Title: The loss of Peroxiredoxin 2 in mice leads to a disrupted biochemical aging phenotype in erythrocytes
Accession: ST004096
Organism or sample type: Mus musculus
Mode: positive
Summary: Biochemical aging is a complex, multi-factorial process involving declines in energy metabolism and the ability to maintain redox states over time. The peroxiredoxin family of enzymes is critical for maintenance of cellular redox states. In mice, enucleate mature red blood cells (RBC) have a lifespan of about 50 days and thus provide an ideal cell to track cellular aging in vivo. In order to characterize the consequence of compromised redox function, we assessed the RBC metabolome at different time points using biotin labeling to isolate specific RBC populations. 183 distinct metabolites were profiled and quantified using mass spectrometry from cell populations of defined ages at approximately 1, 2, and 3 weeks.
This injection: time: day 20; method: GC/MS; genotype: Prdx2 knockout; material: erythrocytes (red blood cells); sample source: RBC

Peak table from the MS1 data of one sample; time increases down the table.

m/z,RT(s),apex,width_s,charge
221.9,1071,5.7e4,2,-
266.4,1071,9.0e4,3,-
132.5,1072,1.2e5,1,-
91.0,1072,6.3e4,3,-
249.2,1072,7.5e4,2,-
87.0,1072,5.8e4,1,-
340.2,1072,1.2e5,4,-
194.1,1072,6.1e4,8,-
96.0,1073,2.3e5,9,-
163.0,1073,7.7e4,3,-
58.9,1073,7.8e4,3,-
252.9,1073,5.7e4,3,-
248.8,1074,7.2e4,3,-
268.2,1074,6.9e4,1,-
165.0,1074,5.9e4,2,-
190.4,1074,5.8e4,2,-
295.0,1074,5.7e4,1,-
268.0,1074,6.5e4,1,-
146.0,1074,5.8e4,5,-
326.1,1075,8.7e4,2,-
264.6,1075,8.1e4,3,-
269.1,1075,6.0e4,3,-
72.3,1075,1.5e5,3,-
59.1,1075,7.7e4,2,-
429.2,1076,1.5e5,4,-
190.1,1076,6.1e4,6,-
219.2,1076,5.9e4,1,-
134.0,1077,6.7e4,2,-
344.1,1077,5.8e4,2,-
503.3,1077,6.9e4,1,-
279.6,1077,6.9e4,1,-
356.1,1077,9.6e4,3,-
119.1,1077,8.8e4,4,-
265.4,1077,6.8e4,1,-
146.6,1077,1.7e5,5,-
204.5,1077,9.1e4,7,-
210.0,1078,8.8e4,2,-
132.7,1078,1.4e5,3,-
323.2,1078,6.8e4,1,-
96.3,1079,1.5e5,2,-
